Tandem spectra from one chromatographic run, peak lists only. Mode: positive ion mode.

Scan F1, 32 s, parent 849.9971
126.0350 / 5, 156.0549 / 4, 175.9883 / 5, 245.9321 / 5, 248.9259 / 5, 319.9265 / 4, 359.9441 / 9, 439.1624 / 4, 451.9430 / 5, 543.9400 / 4, 563.9742 / 6, 655.9597 / 6, 675.9778 / 22, 676.9634 / 5, 689.9950 / 4, 695.9938 / 4, 806.9592 / 4, 807.9106 / 4, 807.9998 / 100, 808.9073 / 4, 809.0063 / 31, 810.0135 / 9

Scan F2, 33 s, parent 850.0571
212.9180 / 5, 245.9342 / 4, 247.9325 / 5, 319.9267 / 6, 431.9480 / 4, 451.9441 / 3, 452.9601 / 3, 523.9625 / 4, 543.9562 / 6, 583.9753 / 5, 655.9754 / 5, 675.9740 / 15, 806.8698 / 4, 807.9293 / 12, 808.0026 / 100, 809.0069 / 21, 810.0292 / 6

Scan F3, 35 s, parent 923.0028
175.9877 / 4, 229.9200 / 6, 245.9360 / 4, 247.9338 / 15, 250.9125 / 5, 319.9328 / 4, 321.9302 / 12, 339.9407 / 7, 433.9419 / 5, 451.9551 / 4, 453.9495 / 9, 543.9601 / 4, 545.9574 / 7, 565.9595 / 17, 566.9521 / 5, 657.9717 / 6, 675.9794 / 4, 677.9771 / 38, 678.9747 / 4, 789.9900 / 53, 790.9968 / 8, 923.0120 / 100

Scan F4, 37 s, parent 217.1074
95.0804 / 5, 105.0127 / 6, 105.0302 / 14, 112.9977 / 5, 115.0391 / 4, 133.0134 / 4, 136.9530 / 5, 142.1297 / 8, 148.0469 / 4, 153.9986 / 4, 162.1329 / 4, 169.0802 / 4, 175.1385 / 6, 178.9961 / 11, 185.1086 / 6, 195.0467 / 6, 199.9625 / 6, 204.0568 / 7, 209.0750 / 5, 215.0209 / 12, 215.1888 / 4, 217.1044 / 100

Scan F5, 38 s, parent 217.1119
99.0566 / 22, 105.0337 / 43, 112.9865 / 17, 125.0243 / 23, 125.9887 / 25, 131.0320 / 16, 147.0054 / 19, 150.8715 / 27, 156.1462 / 25, 170.1050 / 17, 173.0841 / 24, 176.9843 / 16, 188.0288 / 18, 191.0560 / 16, 195.0494 / 100, 197.0152 / 54, 200.0919 / 19, 208.2251 / 27, 209.0629 / 16, 213.0104 / 13

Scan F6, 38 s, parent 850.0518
165.9497 / 3, 245.9411 / 5, 319.9306 / 4, 320.9128 / 3, 347.0460 / 4, 359.9585 / 3, 543.9622 / 5, 625.4107 / 3, 655.9737 / 3, 675.9791 / 7, 807.9964 / 100, 809.0027 / 18, 850.0461 / 31

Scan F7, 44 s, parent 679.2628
149.0605 / 4, 225.0740 / 5, 239.0555 / 4, 246.0428 / 4, 275.9647 / 4, 330.0560 / 4, 337.1055 / 49, 338.1084 / 24, 341.9385 / 4, 351.8003 / 4, 365.1372 / 100, 366.1372 / 23, 366.9621 / 5, 395.0424 / 4, 413.8474 / 4, 441.0066 / 4, 475.3094 / 4, 482.8813 / 4, 483.9336 / 4, 494.5056 / 4, 494.7502 / 4, 576.9665 / 4

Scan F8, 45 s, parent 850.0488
194.0007 / 4, 236.9617 / 5, 245.9379 / 6, 246.9249 / 3, 317.9463 / 4, 319.9319 / 4, 359.9459 / 4, 563.9705 / 3, 640.3461 / 4, 675.9786 / 10, 808.0010 / 100, 808.6281 / 3, 808.9976 / 26, 850.0497 / 29

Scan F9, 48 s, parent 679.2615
193.0060 / 6, 241.9391 / 4, 337.1030 / 64, 338.1201 / 15, 344.9440 / 6, 365.1382 / 100, 366.1351 / 26, 418.9434 / 7, 427.0902 / 5, 433.3790 / 4, 463.0663 / 6, 463.1481 / 6, 490.0464 / 7, 499.8335 / 5, 530.9368 / 4, 536.0579 / 6, 543.0511 / 5, 547.7558 / 8, 548.9468 / 5, 575.9702 / 5, 597.9454 / 4, 631.2827 / 7

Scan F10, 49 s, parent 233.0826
105.0333 / 21, 106.0369 / 13, 121.1443 / 13, 125.1073 / 11, 145.0363 / 7, 151.1450 / 6, 163.0266 / 7, 176.9822 / 6, 179.0084 / 9, 196.1067 / 9, 199.1019 / 8, 204.9984 / 9, 207.0524 / 10, 209.0663 / 8, 210.0645 / 8, 214.0784 / 7, 215.0220 / 7, 215.0827 / 6, 216.0287 / 8, 233.0816 / 100

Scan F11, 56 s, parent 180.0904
83.0450 / 10, 91.0409 / 12, 93.0691 / 12, 108.9949 / 7, 118.0483 / 35, 124.0274 / 10, 125.0952 / 7, 139.9630 / 6, 144.0574 / 10, 147.0343 / 9, 148.0426 / 11, 155.9712 / 8, 159.0598 / 8, 161.0603 / 7, 162.0854 / 12, 165.0893 / 10, 169.0886 / 9, 170.0672 / 23, 171.0880 / 100, 172.0820 / 8, 173.0282 / 9, 180.0870 / 59

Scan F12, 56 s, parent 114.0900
90.9482 / 18, 95.0495 / 5, 96.0535 / 2, 100.9369 / 4, 102.9667 / 2, 108.9592 / 2, 114.0914 / 100

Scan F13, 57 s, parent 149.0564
88.0140 / 3, 95.0484 / 4, 104.0545 / 2, 105.0319 / 29, 106.0340 / 2, 113.9632 / 4, 115.9630 / 2, 122.1081 / 2, 123.0907 / 2, 127.0510 / 2, 135.0085 / 2, 149.0599 / 100

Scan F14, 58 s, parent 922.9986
175.9889 / 4, 229.9239 / 8, 245.9369 / 5, 247.9330 / 22, 250.9138 / 8, 256.9680 / 6, 299.9278 / 7, 319.9352 / 7, 321.9304 / 15, 339.9411 / 4, 341.9353 / 6, 433.9414 / 6, 453.9492 / 8, 543.9602 / 5, 545.9587 / 7, 565.9605 / 21, 657.9698 / 6, 677.9771 / 43, 678.9778 / 8, 789.9894 / 61, 790.9971 / 9, 923.0117 / 100

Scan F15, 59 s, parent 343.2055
105.0349 / 8, 163.0759 / 27, 164.0792 / 6, 181.0869 / 5, 183.0997 / 100, 184.1003 / 14

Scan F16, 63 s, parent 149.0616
100.0055 / 3, 105.0350 / 19, 121.0369 / 5, 125.0169 / 3, 125.0369 / 3, 131.9307 / 2, 134.0514 / 3, 149.0597 / 100

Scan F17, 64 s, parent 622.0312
90.0555 / 8, 149.0598 / 11, 185.9478 / 11, 210.8958 / 8, 233.0766 / 8, 238.0313 / 8, 245.9367 / 9, 248.0074 / 14, 250.9069 / 15, 277.1610 / 9, 287.9545 / 8, 331.9541 / 14, 337.0949 / 13, 350.9722 / 10, 393.9587 / 11, 456.0202 / 9, 475.9991 / 10, 539.0795 / 10, 541.0148 / 9, 549.3663 / 11, 558.0101 / 9, 622.0311 / 100

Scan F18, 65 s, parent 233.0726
105.0330 / 100, 130.9791 / 22, 147.0952 / 26, 150.0148 / 23, 154.9977 / 15, 163.0061 / 27, 170.9733 / 25, 177.0341 / 22, 178.9994 / 25, 179.0718 / 27, 182.9936 / 18, 197.0088 / 30, 205.0335 / 21, 206.9640 / 21, 209.0626 / 33, 210.9495 / 23, 211.0291 / 16, 215.0206 / 44, 217.0831 / 27, 217.1166 / 26, 229.0072 / 16

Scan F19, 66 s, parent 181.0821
79.0563 / 8, 84.9607 / 7, 97.9679 / 15, 105.0286 / 6, 113.9632 / 8, 118.9435 / 7, 125.0959 / 5, 127.0370 / 7, 129.9784 / 12, 136.0979 / 5, 139.9614 / 6, 141.9630 / 13, 157.9749 / 10, 159.9712 / 15, 177.9797 / 7, 181.0860 / 100

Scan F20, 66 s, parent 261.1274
107.0825 / 6, 114.0522 / 7, 125.0947 / 7, 141.0887 / 7, 143.1085 / 14, 176.9972 / 12, 184.0876 / 11, 189.0132 / 8, 192.0347 / 7, 198.8053 / 14, 203.0705 / 7, 212.0354 / 6, 219.0265 / 10, 233.0723 / 5, 238.9165 / 8, 242.1980 / 6, 251.0301 / 10, 261.1306 / 100

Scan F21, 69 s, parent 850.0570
227.9227 / 3, 238.9591 / 3, 245.9413 / 9, 299.9271 / 5, 304.1420 / 4, 543.9517 / 6, 563.9667 / 8, 675.9708 / 9, 807.9994 / 100, 809.0019 / 16, 810.0062 / 4

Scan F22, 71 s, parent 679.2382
181.0811 / 7, 253.0631 / 6, 259.0484 / 5, 293.0065 / 8, 295.1902 / 5, 337.1051 / 83, 338.1067 / 25, 365.0764 / 14, 365.1401 / 100, 366.1391 / 22, 367.1400 / 14, 377.1489 / 6, 395.0228 / 5, 413.1018 / 6, 435.9020 / 6, 445.9322 / 6, 454.9430 / 6, 498.0844 / 7, 521.0459 / 5, 552.0198 / 7, 613.4037 / 8, 624.5172 / 5

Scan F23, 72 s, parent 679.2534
163.0271 / 5, 185.0713 / 5, 192.9990 / 4, 240.1140 / 7, 337.0336 / 7, 337.1047 / 79, 338.1115 / 16, 365.0316 / 6, 365.1333 / 100, 366.0870 / 5, 366.1383 / 17, 377.0376 / 5, 386.2026 / 5, 405.1025 / 5, 491.0565 / 5, 500.8665 / 5, 551.0680 / 8, 552.7518 / 5, 572.4178 / 5, 605.5626 / 5, 621.0319 / 6, 624.1086 / 5

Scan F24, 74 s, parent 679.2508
173.0839 / 5, 208.7621 / 5, 298.7013 / 4, 337.1058 / 78, 338.1130 / 16, 339.0750 / 4, 340.0109 / 4, 356.8582 / 4, 364.7184 / 6, 365.0799 / 9, 365.1382 / 100, 366.1071 / 5, 366.1400 / 36, 437.4531 / 4, 444.4265 / 4, 458.9330 / 4, 469.0608 / 4, 499.1407 / 4, 505.0150 / 5, 514.9058 / 4, 580.8432 / 5, 597.5261 / 4

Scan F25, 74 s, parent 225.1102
111.0799 / 11, 111.9817 / 8, 115.0378 / 8, 117.9801 / 6, 123.0442 / 9, 130.0459 / 7, 133.0985 / 6, 148.0375 / 10, 148.8902 / 7, 151.0764 / 6, 159.9710 / 9, 164.9856 / 9, 166.1233 / 8, 167.1003 / 5, 169.0513 / 6, 192.9958 / 7, 193.0435 / 11, 201.9714 / 8, 207.0886 / 7, 225.1109 / 100

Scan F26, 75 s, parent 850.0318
163.0404 / 3, 234.9624 / 5, 245.9388 / 4, 246.9193 / 5, 263.0214 / 3, 286.0379 / 3, 317.9407 / 3, 411.9465 / 4, 416.7697 / 4, 523.6602 / 3, 543.9627 / 7, 563.9775 / 5, 583.9752 / 4, 656.9809 / 3, 675.9913 / 8, 678.3952 / 3, 695.9681 / 3, 808.0017 / 100, 808.2352 / 5, 809.0005 / 15, 850.0436 / 29

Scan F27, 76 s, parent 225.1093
105.0373 / 7, 108.0455 / 5, 125.0956 / 3, 128.9998 / 3, 139.0375 / 4, 143.0847 / 5, 146.0301 / 6, 149.0592 / 5, 151.1047 / 7, 165.0556 / 4, 192.0336 / 11, 195.0095 / 5, 196.1321 / 5, 201.9438 / 7, 207.0701 / 4, 210.9902 / 4, 214.0801 / 6, 215.0263 / 12, 219.0224 / 3, 225.1091 / 100

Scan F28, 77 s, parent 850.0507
175.9898 / 8, 212.9164 / 6, 236.9657 / 5, 244.9381 / 4, 319.9311 / 6, 339.9428 / 5, 341.2451 / 4, 359.9641 / 5, 388.9821 / 5, 431.9604 / 5, 451.9444 / 5, 523.9569 / 5, 543.9592 / 8, 563.9695 / 10, 636.9691 / 5, 675.9742 / 15, 677.9694 / 5, 807.4143 / 4, 807.8259 / 5, 808.0009 / 100, 808.9891 / 21, 850.0478 / 23

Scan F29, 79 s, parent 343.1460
77.0356 / 5, 95.0862 / 3, 105.0364 / 18, 127.0325 / 3, 148.1186 / 4, 157.0493 / 3, 163.0753 / 100, 164.0808 / 12, 167.7916 / 5, 178.9507 / 3, 179.0022 / 3, 181.0556 / 4, 213.0322 / 5, 223.0056 / 3, 234.0825 / 4, 242.0728 / 3, 263.1139 / 3, 279.1004 / 3, 304.9415 / 4, 313.1704 / 3, 314.9970 / 3, 324.1463 / 3

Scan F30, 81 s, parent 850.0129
359.9472 / 4, 431.9442 / 4, 543.9604 / 9, 563.9708 / 6, 670.8330 / 3, 675.9736 / 10, 808.0004 / 100, 809.0008 / 13, 810.0167 / 3, 816.2203 / 3

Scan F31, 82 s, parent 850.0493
165.9445 / 3, 172.0006 / 4, 245.9357 / 12, 247.9307 / 3, 328.9669 / 4, 339.9360 / 5, 451.9501 / 4, 471.9619 / 3, 543.9552 / 5, 655.9923 / 8, 675.9821 / 11, 676.9727 / 4, 808.0007 / 100, 809.0095 / 18, 850.0553 / 37

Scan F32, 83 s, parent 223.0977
107.0698 / 59, 107.0838 / 69, 109.0685 / 100, 111.0427 / 44, 122.1001 / 77, 136.0681 / 62, 149.0572 / 67, 154.9443 / 87, 158.9971 / 74, 159.9646 / 51, 165.0143 / 77, 165.0562 / 54, 166.1204 / 56, 168.1120 / 49, 197.0863 / 90, 203.0294 / 77, 204.9442 / 44, 205.0826 / 64, 211.0831 / 41

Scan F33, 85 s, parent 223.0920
93.0704 / 33, 105.0348 / 32, 123.0806 / 49, 141.9611 / 100, 146.0990 / 32, 148.0384 / 65, 151.0423 / 46, 164.0835 / 39, 166.0521 / 39, 182.8979 / 44, 192.0276 / 46, 198.1370 / 51, 205.1305 / 28, 207.0926 / 37, 210.1441 / 56

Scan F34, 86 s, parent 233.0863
105.0352 / 100, 133.1021 / 24, 134.0998 / 43, 171.0673 / 27, 173.0587 / 46, 178.9984 / 39, 191.1071 / 26, 209.0342 / 26, 214.9237 / 30, 215.1005 / 30, 217.0773 / 28, 217.1020 / 24, 219.0206 / 32, 228.9578 / 31

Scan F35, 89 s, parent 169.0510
77.9381 / 7, 81.0318 / 8, 84.9619 / 7, 88.9513 / 13, 100.9912 / 7, 107.0839 / 6, 109.0298 / 18, 109.0635 / 8, 111.0425 / 8, 124.9551 / 9, 128.9855 / 15, 132.9852 / 8, 134.0899 / 5, 137.0378 / 7, 141.0533 / 16, 146.9962 / 8, 151.0768 / 6, 152.0718 / 7, 152.1008 / 15, 157.0007 / 5, 169.0484 / 100

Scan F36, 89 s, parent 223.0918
137.0951 / 74, 144.9967 / 69, 151.0379 / 77, 151.0945 / 54, 152.9507 / 69, 162.0959 / 66, 177.0179 / 66, 178.1230 / 100, 180.9494 / 71, 181.0855 / 51, 197.0150 / 51, 203.0592 / 77, 210.9924 / 60, 211.0663 / 94

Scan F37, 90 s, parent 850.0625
245.9370 / 6, 316.8069 / 3, 337.1068 / 3, 416.9207 / 4, 524.9641 / 4, 543.9524 / 4, 563.9713 / 4, 583.9642 / 3, 655.9839 / 5, 675.9802 / 18, 807.8010 / 3, 807.9992 / 100, 808.9644 / 5, 809.0079 / 15, 810.0093 / 4

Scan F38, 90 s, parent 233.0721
95.0494 / 5, 102.0549 / 5, 116.9676 / 5, 121.0824 / 7, 158.1221 / 12, 161.0533 / 5, 163.0204 / 5, 172.9534 / 8, 179.0662 / 7, 190.8430 / 5, 202.0189 / 7, 208.9794 / 8, 209.9485 / 4, 233.0761 / 100

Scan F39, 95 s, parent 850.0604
210.9181 / 4, 245.9389 / 8, 254.9680 / 5, 339.9308 / 5, 340.9286 / 4, 386.1240 / 4, 431.9565 / 4, 451.9527 / 6, 490.9824 / 4, 491.4237 / 4, 563.9382 / 4, 566.9359 / 4, 606.0035 / 3, 655.9886 / 5, 675.9762 / 19, 719.5440 / 4, 744.2429 / 4, 807.9221 / 6, 808.0010 / 100, 809.0144 / 12, 810.0059 / 8, 850.0485 / 16

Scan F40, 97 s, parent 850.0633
245.9339 / 3, 317.9389 / 5, 319.9432 / 4, 320.9107 / 3, 339.9364 / 3, 340.9221 / 3, 359.9519 / 5, 422.8824 / 4, 462.0364 / 3, 471.9672 / 3, 503.9464 / 3, 517.0160 / 3, 543.9674 / 3, 592.0270 / 3, 655.9739 / 3, 675.9764 / 9, 695.9843 / 5, 807.8910 / 7, 808.0018 / 100, 809.0010 / 13, 810.0141 / 4

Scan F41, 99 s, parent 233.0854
105.0324 / 100, 118.9376 / 30, 151.0750 / 33, 160.9937 / 31, 164.9856 / 29, 167.0607 / 39, 179.1163 / 51, 179.1815 / 30, 191.0196 / 29, 197.0188 / 89, 204.1041 / 23, 207.0484 / 30, 215.0225 / 29, 218.0785 / 37

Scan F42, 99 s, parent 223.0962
81.0639 / 5, 85.0271 / 5, 85.0989 / 7, 121.0960 / 6, 149.1290 / 6, 158.9909 / 5, 159.0269 / 6, 165.0529 / 8, 180.9465 / 6, 181.0411 / 6, 185.0826 / 7, 188.1407 / 4, 195.0648 / 6, 213.1510 / 4, 215.0182 / 6, 223.0940 / 100

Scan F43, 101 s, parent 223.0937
83.0828 / 9, 111.0449 / 6, 147.0772 / 8, 149.0979 / 7, 168.0379 / 8, 181.0767 / 6, 183.1082 / 10, 185.0408 / 10, 187.0395 / 6, 195.0173 / 8, 195.1255 / 14, 202.0723 / 10, 221.0848 / 11, 223.0956 / 100

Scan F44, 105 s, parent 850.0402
245.9348 / 8, 269.9398 / 4, 297.2492 / 4, 299.9349 / 4, 300.0417 / 3, 319.9310 / 5, 336.9955 / 4, 423.0367 / 3, 431.9464 / 3, 449.9527 / 5, 543.9776 / 5, 564.9700 / 3, 583.9800 / 5, 655.9759 / 6, 675.9760 / 13, 693.9985 / 4, 808.0023 / 100, 809.0086 / 25, 810.0132 / 6, 850.0429 / 17

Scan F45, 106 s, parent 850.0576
234.9690 / 4, 245.9343 / 8, 254.9779 / 4, 297.9333 / 4, 299.9280 / 4, 301.1018 / 4, 319.9292 / 6, 423.9273 / 4, 431.9429 / 10, 444.9489 / 5, 451.9608 / 5, 520.5054 / 4, 543.9559 / 15, 563.9639 / 8, 566.5485 / 5, 603.6342 / 5, 675.9742 / 16, 693.9861 / 5, 808.0029 / 100, 809.0011 / 22, 810.0696 / 4, 850.0466 / 44

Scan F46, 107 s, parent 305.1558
102.0489 / 5, 137.0596 / 17, 138.0620 / 10, 139.0382 / 6, 139.0689 / 7, 149.1004 / 5, 151.0404 / 5, 175.0771 / 7, 217.0362 / 5, 218.9956 / 7, 221.0644 / 6, 223.0795 / 5, 225.0648 / 5, 227.1019 / 5, 241.9733 / 6, 242.0849 / 5, 245.0705 / 6, 254.0964 / 5, 274.1278 / 6, 283.0442 / 9, 293.0898 / 6, 305.1589 / 100

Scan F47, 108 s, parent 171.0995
112.0358 / 6, 112.9863 / 7, 121.9681 / 8, 124.0714 / 6, 128.0701 / 6, 130.1198 / 6, 132.0032 / 17, 134.9712 / 5, 142.0544 / 6, 147.9841 / 7, 153.0488 / 7, 153.0914 / 5, 162.0093 / 7, 169.0521 / 7, 171.1006 / 100

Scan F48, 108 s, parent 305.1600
137.0286 / 14, 137.0606 / 34, 137.0837 / 9, 138.0587 / 16, 139.0765 / 12, 145.0104 / 11, 152.0612 / 9, 183.1172 / 17, 205.0061 / 12, 210.0261 / 9, 223.0725 / 11, 239.0849 / 10, 242.0813 / 14, 247.1576 / 11, 249.0792 / 11, 253.1445 / 10, 254.0072 / 10, 279.0239 / 11, 285.1194 / 11, 289.2483 / 9, 303.0772 / 9, 305.1573 / 100

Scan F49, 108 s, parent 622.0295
107.0743 / 10, 117.0818 / 9, 135.0431 / 7, 183.0330 / 9, 184.9406 / 9, 207.9538 / 7, 219.0183 / 7, 253.0463 / 7, 259.0728 / 8, 333.9068 / 7, 337.0958 / 16, 340.0815 / 7, 365.1343 / 10, 391.9744 / 9, 415.9738 / 15, 455.9913 / 8, 457.9697 / 7, 475.9952 / 10, 524.5458 / 7, 558.0111 / 8, 563.1432 / 8, 622.0326 / 100

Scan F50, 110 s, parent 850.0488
174.0245 / 3, 243.9450 / 5, 247.9350 / 4, 299.9251 / 7, 334.9346 / 4, 365.1511 / 5, 430.9698 / 3, 433.9549 / 4, 521.0446 / 4, 531.0195 / 3, 538.9258 / 4, 543.9543 / 4, 560.0233 / 6, 563.9670 / 6, 592.8643 / 3, 675.9890 / 8, 677.0130 / 4, 693.9844 / 3, 786.9635 / 4, 808.0035 / 100, 808.9998 / 18, 850.0454 / 16

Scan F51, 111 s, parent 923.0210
229.9240 / 5, 245.9385 / 4, 247.9338 / 16, 248.9174 / 4, 250.9125 / 6, 299.9268 / 4, 319.9321 / 7, 321.9305 / 15, 341.9333 / 6, 433.9402 / 7, 453.9494 / 8, 454.9300 / 4, 545.9565 / 5, 565.9629 / 25, 655.9731 / 5, 657.9713 / 7, 675.9812 / 4, 677.9775 / 40, 678.9673 / 8, 789.9899 / 57, 790.9965 / 7, 923.0129 / 100

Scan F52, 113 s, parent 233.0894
82.9790 / 44, 84.9576 / 53, 101.0056 / 39, 105.0325 / 35, 109.1008 / 51, 119.0003 / 28, 135.0809 / 37, 138.9586 / 46, 152.9482 / 33, 158.9948 / 40, 166.0232 / 47, 169.0492 / 100, 173.0883 / 82, 180.1379 / 58, 184.1013 / 28, 185.0927 / 40, 196.0718 / 37, 207.0501 / 35, 208.1704 / 46, 210.0199 / 33, 216.0814 / 42, 220.0650 / 86

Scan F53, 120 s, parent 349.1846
97.0307 / 5, 100.9530 / 5, 102.0513 / 5, 125.0579 / 15, 145.0494 / 5, 154.0589 / 11, 170.0594 / 5, 178.0328 / 5, 185.0798 / 65, 186.0824 / 10, 192.9984 / 5, 205.0996 / 6, 207.9963 / 6, 219.0738 / 5, 266.0875 / 5, 268.0726 / 6, 275.0706 / 5, 283.0970 / 5, 319.0753 / 6, 326.1506 / 7, 343.0171 / 5, 349.1862 / 100

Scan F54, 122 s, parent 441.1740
163.0708 / 6, 165.0320 / 6, 181.0825 / 8, 189.0534 / 6, 198.9730 / 6, 199.0666 / 6, 219.0290 / 5, 227.0887 / 5, 233.0865 / 9, 242.0055 / 5, 243.1275 / 5, 259.0369 / 6, 259.0628 / 5, 269.9562 / 8, 281.0993 / 6, 329.1837 / 6, 352.1169 / 5, 365.2038 / 7, 397.2216 / 5, 399.1921 / 6, 404.0911 / 6, 441.1736 / 100

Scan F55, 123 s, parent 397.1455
101.0597 / 8, 110.0597 / 9, 122.0581 / 11, 167.0411 / 9, 167.0679 / 12, 168.0474 / 8, 185.0841 / 8, 186.1041 / 8, 193.1358 / 8, 197.0110 / 8, 205.1338 / 9, 209.0141 / 8, 211.0841 / 9, 229.0804 / 15, 244.1843 / 12, 254.0950 / 9, 285.0578 / 13, 315.1032 / 8, 323.0920 / 9, 337.1040 / 10, 366.1244 / 10, 397.1463 / 100

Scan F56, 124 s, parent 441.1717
145.0318 / 6, 169.0000 / 5, 197.0791 / 5, 210.9827 / 7, 211.0511 / 7, 225.0708 / 5, 228.1140 / 5, 235.0968 / 6, 236.9779 / 6, 246.0583 / 7, 268.0738 / 12, 281.0957 / 4, 296.0599 / 6, 305.1321 / 5, 312.1298 / 5, 336.1682 / 5, 343.1670 / 5, 355.9742 / 9, 371.1351 / 6, 427.1238 / 5, 429.1667 / 8, 441.1737 / 100

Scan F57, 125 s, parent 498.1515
85.0266 / 5, 87.0454 / 9, 115.0369 / 6, 123.0457 / 7, 133.0494 / 16, 153.0543 / 17, 154.0611 / 10, 169.0474 / 5, 170.0576 / 8, 185.0810 / 100, 186.0864 / 8, 197.0744 / 5, 206.0483 / 5, 209.0808 / 8, 227.0937 / 20, 259.0665 / 5, 281.1011 / 5, 299.1147 / 10, 311.1108 / 6, 317.0840 / 6, 317.1210 / 9, 498.1522 / 22

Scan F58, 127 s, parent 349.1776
125.0643 / 18, 129.0708 / 17, 132.0429 / 19, 147.0453 / 17, 149.0589 / 21, 151.0977 / 17, 153.0561 / 38, 162.0735 / 25, 175.0307 / 19, 185.0807 / 100, 191.0670 / 24, 194.9683 / 21, 202.0810 / 17, 211.0717 / 28, 256.0759 / 17, 293.1869 / 16, 302.0917 / 19, 308.1872 / 17, 311.0577 / 28, 329.2088 / 17, 331.1350 / 26, 339.0459 / 20

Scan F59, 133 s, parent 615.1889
182.0803 / 3, 233.1544 / 3, 301.0719 / 22, 302.0720 / 8, 337.0039 / 4, 337.1056 / 100, 338.1052 / 16, 393.4437 / 4, 444.1425 / 5, 567.6978 / 3

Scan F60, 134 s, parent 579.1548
123.0782 / 9, 195.1075 / 10, 237.1116 / 8, 241.1422 / 14, 242.9066 / 8, 261.1020 / 9, 265.1046 / 11, 265.1322 / 8, 275.3174 / 8, 281.1310 / 9, 301.0737 / 100, 302.0792 / 15, 337.1066 / 38, 338.1121 / 19, 365.1365 / 8, 367.1307 / 9, 394.8424 / 8, 411.7675 / 13, 508.2353 / 9, 532.1547 / 12, 546.5375 / 8, 567.4329 / 8

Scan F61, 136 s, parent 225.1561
83.0507 / 14, 85.0284 / 17, 118.0278 / 16, 119.0879 / 12, 123.1127 / 11, 129.0468 / 15, 136.9315 / 14, 150.0950 / 11, 153.0559 / 12, 154.0632 / 11, 155.0612 / 19, 166.1137 / 11, 173.0843 / 15, 181.0745 / 14, 189.1210 / 11, 199.0777 / 17, 201.0149 / 10, 201.9337 / 11, 207.1200 / 16, 207.1501 / 100, 208.1525 / 13, 209.0112 / 11

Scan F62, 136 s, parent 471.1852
185.0477 / 6, 193.0821 / 8, 234.0879 / 8, 235.0922 / 14, 238.0154 / 7, 241.0739 / 7, 243.0822 / 7, 276.1060 / 7, 283.1550 / 7, 284.1169 / 6, 290.1472 / 7, 293.2475 / 8, 301.0755 / 7, 316.1791 / 6, 359.1304 / 6, 359.2100 / 6, 383.9439 / 8, 428.0875 / 6, 441.1814 / 8, 452.2593 / 7, 469.2267 / 11, 471.1838 / 100

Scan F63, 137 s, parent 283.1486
82.0731 / 6, 86.0911 / 5, 105.0318 / 5, 132.0913 / 5, 144.0610 / 4, 146.0782 / 4, 154.0318 / 4, 163.0439 / 4, 167.0901 / 5, 179.0719 / 5, 205.1279 / 8, 206.1182 / 6, 213.1112 / 4, 223.0394 / 6, 224.0892 / 4, 247.1403 / 5, 248.0585 / 4, 258.9160 / 7, 265.1436 / 13, 266.1446 / 5, 281.1953 / 4, 283.1507 / 100

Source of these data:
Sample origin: Homo sapiens
Instrument: maXis
Sample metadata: material: feces
Title: Danone fermentation study
